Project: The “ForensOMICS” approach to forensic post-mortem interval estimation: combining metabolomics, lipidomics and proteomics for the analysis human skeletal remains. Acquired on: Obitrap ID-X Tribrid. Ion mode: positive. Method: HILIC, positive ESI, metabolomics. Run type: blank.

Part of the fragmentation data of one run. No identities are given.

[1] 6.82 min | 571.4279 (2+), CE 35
- vs, >70%: 133.085
- s, 30-70%: 147.359 177.112
- m, 10-30%: 147.350 147.370 173.463 195.032 221.138 697.443 950.721

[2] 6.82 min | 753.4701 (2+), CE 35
- vs, >70%: 173.460
- s, 30-70%: 133.085
- m, 10-30%: 177.111 221.138
- w, <10%: 154.983 170.850 199.124 229.320 363.873 465.608

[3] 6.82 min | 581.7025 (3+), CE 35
- vs, >70%: 173.455 173.464
- s, 30-70%: 177.112 221.138 282.279 537.534
- m, 10-30%: 243.152 428.223 880.495 894.807

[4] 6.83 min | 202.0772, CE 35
- vs, >70%: 202.077
- w, <10%: 86.096 94.855 102.091 106.009

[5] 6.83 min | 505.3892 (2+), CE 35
- vs, >70%: 173.461
- s, 30-70%: 133.086
- m, 10-30%: 177.112 652.858
- w, <10%: 159.445 199.125 204.486 207.681 226.405 307.839

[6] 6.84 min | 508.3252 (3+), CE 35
- vs, >70%: 133.085 491.430
- s, 30-70%: 147.355 177.112 221.138
- m, 10-30%: 147.364 173.462 199.125 482.056 1193.774

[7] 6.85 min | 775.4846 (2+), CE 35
- vs, >70%: 173.463
- s, 30-70%: 133.085 173.453 177.112
- m, 10-30%: 211.377 221.138 259.474 278.659 705.139 997.937

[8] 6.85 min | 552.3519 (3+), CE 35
- vs, >70%: 173.461
- s, 30-70%: 221.138 535.456
- m, 10-30%: 177.112 199.125 221.639 283.174 469.802 1352.061 1492.387

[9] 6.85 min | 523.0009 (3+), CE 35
- vs, >70%: 133.085
- s, 30-70%: 147.355 173.458 177.111
- m, 10-30%: 147.346 147.364 147.374 199.125 275.987 1433.291

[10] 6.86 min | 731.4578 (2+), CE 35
- vs, >70%: 133.086
- s, 30-70%: 173.459 177.111
- m, 10-30%: 131.070 184.591 221.138 333.738 435.808 484.583 741.661

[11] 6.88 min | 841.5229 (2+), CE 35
- vs, >70%: 173.463
- m, 10-30%: 173.453
- w, <10%: 150.237 153.122 302.852 379.681 452.838 473.745 1175.194

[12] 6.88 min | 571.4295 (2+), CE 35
- vs, >70%: 133.085 173.463
- s, 30-70%: 173.454 177.112
- m, 10-30%: 221.138 428.763 504.381 563.915 607.169 804.783

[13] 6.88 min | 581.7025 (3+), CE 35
- vs, >70%: 173.458
- m, 10-30%: 173.467 177.111 221.138 282.279 537.535
- w, <10%: 251.664 280.508 407.241 769.375

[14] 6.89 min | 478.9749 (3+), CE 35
- vs, >70%: 173.455
- s, 30-70%: 133.086 173.465 177.111
- m, 10-30%: 184.731 330.843 493.813 853.738 1235.289 1323.441

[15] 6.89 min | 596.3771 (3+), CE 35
- vs, >70%: 173.461
- s, 30-70%: 177.112 579.482
- m, 10-30%: 173.451 199.125 221.138 243.151 255.329 431.810 1746.768

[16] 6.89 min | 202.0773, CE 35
- vs, >70%: 202.077
- w, <10%: 62.060 73.878 78.100

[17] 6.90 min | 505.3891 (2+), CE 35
- vs, >70%: 133.086 173.456
- s, 30-70%: 173.466 177.111
- m, 10-30%: 160.734 353.874 362.222 480.867 635.381 915.408

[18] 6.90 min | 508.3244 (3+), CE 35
- vs, >70%: 133.086
- s, 30-70%: 173.460 177.112 491.431
- m, 10-30%: 221.138 226.951 277.490 705.230 822.983 1459.572

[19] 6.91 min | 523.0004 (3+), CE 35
- vs, >70%: 133.086 173.464
- s, 30-70%: 173.454
- m, 10-30%: 177.112 221.138 327.202 333.876 459.279 513.180 525.141

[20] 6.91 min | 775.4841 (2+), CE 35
- vs, >70%: 133.086
- s, 30-70%: 147.352 147.361 147.369 173.461 177.112 221.138
- m, 10-30%: 228.494 587.451 787.249

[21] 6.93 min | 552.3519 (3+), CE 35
- vs, >70%: 173.456
- s, 30-70%: 173.465 177.112 535.455
- m, 10-30%: 196.607 251.663 283.174 607.729 650.029 1323.486

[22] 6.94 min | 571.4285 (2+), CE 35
- vs, >70%: 173.462
- s, 30-70%: 133.086
- m, 10-30%: 173.453 177.112 199.124 450.937 626.563 740.461 949.720 981.831

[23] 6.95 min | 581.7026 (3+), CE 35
- vs, >70%: 173.454 173.465
- s, 30-70%: 177.112 199.125 221.139 282.279 537.534
- m, 10-30%: 568.245 773.528 838.196

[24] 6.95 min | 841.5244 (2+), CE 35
- vs, >70%: 147.355 177.112
- s, 30-70%: 147.337 147.345 147.364 173.461 221.138 289.608 550.804 969.806

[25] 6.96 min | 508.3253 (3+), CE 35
- vs, >70%: 133.086
- s, 30-70%: 177.112 221.138 491.430
- m, 10-30%: 173.455 173.463 199.125 283.174 306.943 1488.291

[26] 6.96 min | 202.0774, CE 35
- vs, >70%: 202.077
- w, <10%: 54.029 67.900 69.080 80.052 102.091 111.008 134.008 164.061

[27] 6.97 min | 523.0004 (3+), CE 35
- vs, >70%: 133.086 173.463
- s, 30-70%: 173.454 177.112 221.138
- m, 10-30%: 201.075 243.151 296.253 482.317 611.223

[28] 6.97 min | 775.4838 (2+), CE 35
- vs, >70%: 173.459
- s, 30-70%: 133.086
- m, 10-30%: 177.112 207.639
- w, <10%: 395.596 413.622 916.362 1040.838 1120.678 1460.873

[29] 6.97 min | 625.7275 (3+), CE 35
- vs, >70%: 173.461 1851.251
- s, 30-70%: 177.112 199.125 560.906 1234.004 1427.606 1633.839 1647.349 1759.512

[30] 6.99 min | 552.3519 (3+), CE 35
- vs, >70%: 173.463 177.112 535.455
- s, 30-70%: 199.125 221.137 283.175 369.952 691.695 1251.546 1410.933

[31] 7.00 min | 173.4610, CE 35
- vs, >70%: 173.463
- s, 30-70%: 54.072 54.681 73.991 118.311 128.246 149.400 169.517 170.310

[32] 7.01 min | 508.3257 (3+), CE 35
- vs, >70%: 173.459
- s, 30-70%: 133.085 177.112 491.430
- m, 10-30%: 221.138 253.525 255.265 522.069 547.002 946.779

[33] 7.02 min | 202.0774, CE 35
- vs, >70%: 202.077
- w, <10%: 59.962 60.984 91.094 99.966 102.091 111.927 119.018 141.958 168.180

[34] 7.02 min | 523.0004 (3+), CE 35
- vs, >70%: 173.461
- s, 30-70%: 133.086
- m, 10-30%: 177.111 199.125 221.138 229.650 234.930 243.151 638.962 1216.411

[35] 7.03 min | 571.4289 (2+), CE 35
- vs, >70%: 133.085
- s, 30-70%: 173.458 177.112 428.763
- m, 10-30%: 231.503 280.115 314.316 341.342 376.805 815.919

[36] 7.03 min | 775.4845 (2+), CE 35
- vs, >70%: 173.463
- s, 30-70%: 133.085
- m, 10-30%: 173.454 177.112 221.138 288.962 325.006 558.286 1047.550 1071.540

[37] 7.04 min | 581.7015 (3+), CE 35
- vs, >70%: 173.460
- m, 10-30%: 177.112 265.164 282.278 537.534
- w, <10%: 329.155 403.748 478.184 613.042 1580.131

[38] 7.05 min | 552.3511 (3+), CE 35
- vs, >70%: 177.112 221.138 535.455
- s, 30-70%: 147.354 147.363 147.372 173.457
- m, 10-30%: 173.464 255.822 1059.278

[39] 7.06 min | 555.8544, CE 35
- vs, >70%: 89.059
- s, 30-70%: 133.086
- m, 10-30%: 117.021 139.889 177.112 258.850 264.017 266.717

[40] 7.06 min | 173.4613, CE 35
- vs, >70%: 61.992 76.074 123.895 129.049 141.092 166.158

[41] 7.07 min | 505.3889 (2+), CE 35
- vs, >70%: 133.085 173.462
- s, 30-70%: 177.112
- m, 10-30%: 221.138 266.842 295.930 361.360 362.222 446.185 586.110

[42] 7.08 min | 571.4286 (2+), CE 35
- vs, >70%: 173.460
- s, 30-70%: 133.085 177.112
- m, 10-30%: 134.089 146.512 221.138 428.762 522.117 697.432 941.367

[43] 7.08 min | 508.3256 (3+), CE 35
- vs, >70%: 173.459
- s, 30-70%: 133.085
- m, 10-30%: 177.112 221.138 491.428 671.825
- w, <10%: 302.552 359.204 576.011 996.012

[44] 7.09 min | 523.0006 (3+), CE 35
- vs, >70%: 133.085
- s, 30-70%: 147.357 173.460 177.112
- m, 10-30%: 147.348 221.137 283.174 510.873 860.411 1183.378

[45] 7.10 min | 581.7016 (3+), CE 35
- vs, >70%: 173.455 173.464
- s, 30-70%: 177.112
- m, 10-30%: 221.138 240.009 282.279 502.980 537.535 885.597 1246.289

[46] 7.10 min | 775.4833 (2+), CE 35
- vs, >70%: 173.458
- s, 30-70%: 133.085
- m, 10-30%: 199.124 258.176 266.781 394.822 745.263 1332.321

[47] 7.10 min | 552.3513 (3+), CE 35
- vs, >70%: 173.460 177.112 535.456
- s, 30-70%: 199.125 221.138 364.828 506.741 688.522 1236.468
- m, 10-30%: 251.824

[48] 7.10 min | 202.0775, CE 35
- vs, >70%: 202.077
- w, <10%: 64.089 102.091 133.830 183.894 186.006

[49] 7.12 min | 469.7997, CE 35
- vs, >70%: 89.060 261.755
- s, 30-70%: 307.811 396.932 419.355 432.026

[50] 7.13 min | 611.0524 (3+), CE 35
- vs, >70%: 173.462
- m, 10-30%: 177.112 221.138 570.712
- w, <10%: 199.125 223.905 301.804 417.710 442.736 885.835

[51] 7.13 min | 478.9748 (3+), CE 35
- vs, >70%: 133.085
- s, 30-70%: 147.341 147.350 147.360 147.368 147.377 173.457 177.112 275.453 538.681

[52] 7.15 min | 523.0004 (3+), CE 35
- vs, >70%: 133.086 173.456
- s, 30-70%: 173.465 177.112 221.138
- m, 10-30%: 330.845 364.274 508.695 713.844 719.779

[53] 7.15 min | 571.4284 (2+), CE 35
- vs, >70%: 173.463
- s, 30-70%: 133.085 173.453
- m, 10-30%: 177.112 221.138 381.326 391.584 428.763 616.529 715.520

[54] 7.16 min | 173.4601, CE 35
- vs, >70%: 173.458
- s, 30-70%: 50.681 56.476 64.354 71.874 91.349 139.499
- m, 10-30%: 59.216 106.548

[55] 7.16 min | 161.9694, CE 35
- vs, >70%: 50.906 51.397 51.663 62.587 66.264 69.563 80.038 105.338

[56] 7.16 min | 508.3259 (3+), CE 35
- vs, >70%: 173.457
- s, 30-70%: 133.085 177.111 491.430
- m, 10-30%: 173.466 199.125 221.138 254.211 1422.925 1452.489

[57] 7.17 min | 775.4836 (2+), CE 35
- vs, >70%: 173.459
- s, 30-70%: 133.085
- m, 10-30%: 177.111
- w, <10%: 199.125 225.002 342.281 803.701 832.814 893.699 1041.138

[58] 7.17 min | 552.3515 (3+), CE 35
- vs, >70%: 173.455 173.465 535.456
- s, 30-70%: 177.112 199.124 243.151 265.164
- m, 10-30%: 283.174 1067.459 1524.694

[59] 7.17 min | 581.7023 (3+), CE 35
- vs, >70%: 147.352 147.360 173.460 177.112 221.138
- s, 30-70%: 147.343 147.369 282.278 847.867 1248.396

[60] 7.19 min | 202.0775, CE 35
- vs, >70%: 202.077
- w, <10%: 65.067 102.091 122.017 128.928 129.124 139.091

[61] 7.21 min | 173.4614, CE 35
- vs, >70%: 173.461
- m, 10-30%: 52.694 57.977 62.598 70.545 82.520 89.917 120.767 137.414 153.731

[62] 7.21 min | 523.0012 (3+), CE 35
- vs, >70%: 173.458
- s, 30-70%: 133.086
- m, 10-30%: 177.112 221.138
- w, <10%: 189.551 243.151 506.315 611.931 835.790 1095.224

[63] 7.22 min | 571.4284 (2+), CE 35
- vs, >70%: 173.458
- s, 30-70%: 133.086
- m, 10-30%: 177.111 179.815 182.995 217.367 310.197 346.693 394.523 630.660

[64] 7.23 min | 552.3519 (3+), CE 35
- vs, >70%: 147.356 177.112 535.458
- s, 30-70%: 147.346 147.365 173.458 221.138 247.399 283.174 1260.456

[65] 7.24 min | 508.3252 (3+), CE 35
- vs, >70%: 173.460
- s, 30-70%: 133.086
- m, 10-30%: 177.112 221.138 491.431 911.231
- w, <10%: 177.144 202.780 495.331 831.956

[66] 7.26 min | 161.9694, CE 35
- vs, >70%: 147.345 147.351 147.362
- s, 30-70%: 54.161 54.181 56.443 78.629 83.303 147.372 147.382

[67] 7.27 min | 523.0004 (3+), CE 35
- vs, >70%: 173.461
- s, 30-70%: 133.086
- m, 10-30%: 177.112 221.138
- w, <10%: 414.579 477.179 599.753 720.643 740.479 972.468

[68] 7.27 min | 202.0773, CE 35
- vs, >70%: 202.077
- w, <10%: 94.890 102.091 144.857

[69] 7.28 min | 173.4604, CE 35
- vs, >70%: 58.902 82.067 98.061 171.140

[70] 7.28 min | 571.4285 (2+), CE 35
- vs, >70%: 173.459
- s, 30-70%: 133.085
- m, 10-30%: 177.112 221.639
- w, <10%: 170.234 199.124 328.713 392.881 880.606 974.049

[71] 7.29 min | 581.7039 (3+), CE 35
- vs, >70%: 173.457
- m, 10-30%: 173.466 221.138 255.766 282.278 299.306 537.530 563.350 684.713 735.100

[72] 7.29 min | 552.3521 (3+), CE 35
- vs, >70%: 173.463 177.112 535.458
- s, 30-70%: 141.377 186.462 189.947 221.138 236.461 495.183 570.369

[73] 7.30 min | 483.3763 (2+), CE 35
- vs, >70%: 173.462
- m, 10-30%: 133.086 135.271 173.453 187.414 227.711 340.208 351.058 366.431 523.864

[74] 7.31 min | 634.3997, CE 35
- vs, >70%: 89.059 151.972 192.955 263.261 319.192 500.387 559.182

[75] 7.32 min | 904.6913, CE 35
- vs, >70%: 177.112 342.914 374.928
- s, 30-70%: 110.051 115.941 173.032

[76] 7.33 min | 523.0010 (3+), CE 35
- vs, >70%: 133.085
- s, 30-70%: 173.456 177.112
- m, 10-30%: 142.809 221.138 419.303 592.578 632.482 969.661 1163.204

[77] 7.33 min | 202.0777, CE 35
- vs, >70%: 202.077
- w, <10%: 66.021 67.052 74.016 102.091 105.983 112.091 137.119 167.852 188.034

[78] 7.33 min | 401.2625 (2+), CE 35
- vs, >70%: 89.059 133.085 173.458
- s, 30-70%: 177.112 251.993 288.022 288.547 406.195 510.248 727.284

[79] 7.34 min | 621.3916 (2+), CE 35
- vs, >70%: 133.086 173.462
- s, 30-70%: 177.112
- m, 10-30%: 173.453 199.126 221.138 242.792 688.111 693.455 975.472

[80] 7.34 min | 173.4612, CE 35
- vs, >70%: 65.067 86.891 146.920 163.819

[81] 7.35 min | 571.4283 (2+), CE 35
- vs, >70%: 133.086 173.464
- s, 30-70%: 173.454 177.112
- m, 10-30%: 221.138 302.149 307.002 428.261 757.757 861.659

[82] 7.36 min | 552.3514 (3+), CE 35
- vs, >70%: 173.460 177.112
- s, 30-70%: 221.138 243.151 283.174 387.679 502.346 535.456 644.342 1093.647

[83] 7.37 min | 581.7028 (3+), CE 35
- vs, >70%: 173.462 177.112 282.279
- s, 30-70%: 402.388 461.267 537.536 773.938 888.063 959.815 1052.031

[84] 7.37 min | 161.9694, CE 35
- vs, >70%: 58.502 61.583 62.575 73.400 79.442 109.847 119.349

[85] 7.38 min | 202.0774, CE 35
- vs, >70%: 202.077
- w, <10%: 101.948 102.091 104.059

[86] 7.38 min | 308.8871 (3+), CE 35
- vs, >70%: 173.460 257.876
- s, 30-70%: 129.824 184.236 185.710 190.662 230.430 351.578 436.882 621.578

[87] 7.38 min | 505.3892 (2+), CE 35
- vs, >70%: 133.086 173.463
- s, 30-70%: 173.454 177.112
- m, 10-30%: 221.138 362.222 362.725 395.815 503.305 591.360

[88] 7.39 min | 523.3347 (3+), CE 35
- vs, >70%: 173.457
- s, 30-70%: 133.085 177.112 221.138
- m, 10-30%: 152.040 173.466 199.125 428.313 535.109 550.546

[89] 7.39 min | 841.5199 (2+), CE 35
- vs, >70%: 173.459
- m, 10-30%: 168.008 209.098 452.378 485.633 492.941 1312.789
- w, <10%: 153.113 159.096 169.394

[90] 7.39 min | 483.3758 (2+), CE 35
- vs, >70%: 133.086 147.358 147.368 173.456
- s, 30-70%: 147.348 173.464 177.112 420.534 668.598 726.720

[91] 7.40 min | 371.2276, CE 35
- vs, >70%: 89.059
- s, 30-70%: 65.935 91.003 106.891 133.086 180.227 212.908 242.959 245.231 268.263

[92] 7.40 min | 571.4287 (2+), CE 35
- vs, >70%: 173.461
- m, 10-30%: 133.086 177.112 221.138
- w, <10%: 199.124 297.444 327.543 434.013 586.126 1127.766

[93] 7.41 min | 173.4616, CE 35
- vs, >70%: 51.654 60.961 61.872 67.335 71.256 98.763 102.493 173.464
- s, 30-70%: 50.595

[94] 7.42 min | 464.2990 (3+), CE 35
- vs, >70%: 173.462 447.403
- s, 30-70%: 133.085 219.127 226.604 252.921 256.972 321.198 355.175 653.093

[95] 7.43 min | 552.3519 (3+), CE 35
- vs, >70%: 173.461
- s, 30-70%: 177.112 221.137 270.840 584.809 604.441 685.697 706.930 886.726 987.715

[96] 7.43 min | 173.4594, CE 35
- vs, >70%: 51.052 71.090 101.059 111.007 167.965

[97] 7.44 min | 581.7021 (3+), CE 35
- vs, >70%: 177.112 537.536
- s, 30-70%: 147.347 147.357 147.365 147.374 173.456 282.278 1499.182 1714.021

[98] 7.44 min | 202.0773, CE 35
- vs, >70%: 202.077
- w, <10%: 102.091 120.847 123.141

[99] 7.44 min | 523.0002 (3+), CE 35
- vs, >70%: 133.085
- s, 30-70%: 221.138 448.657 669.380 671.738 744.744 1034.696 1222.608
- m, 10-30%: 173.463 572.163

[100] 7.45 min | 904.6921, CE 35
- vs, >70%: 306.077 499.437 636.109
- s, 30-70%: 102.929 137.132 149.956 158.997 415.468
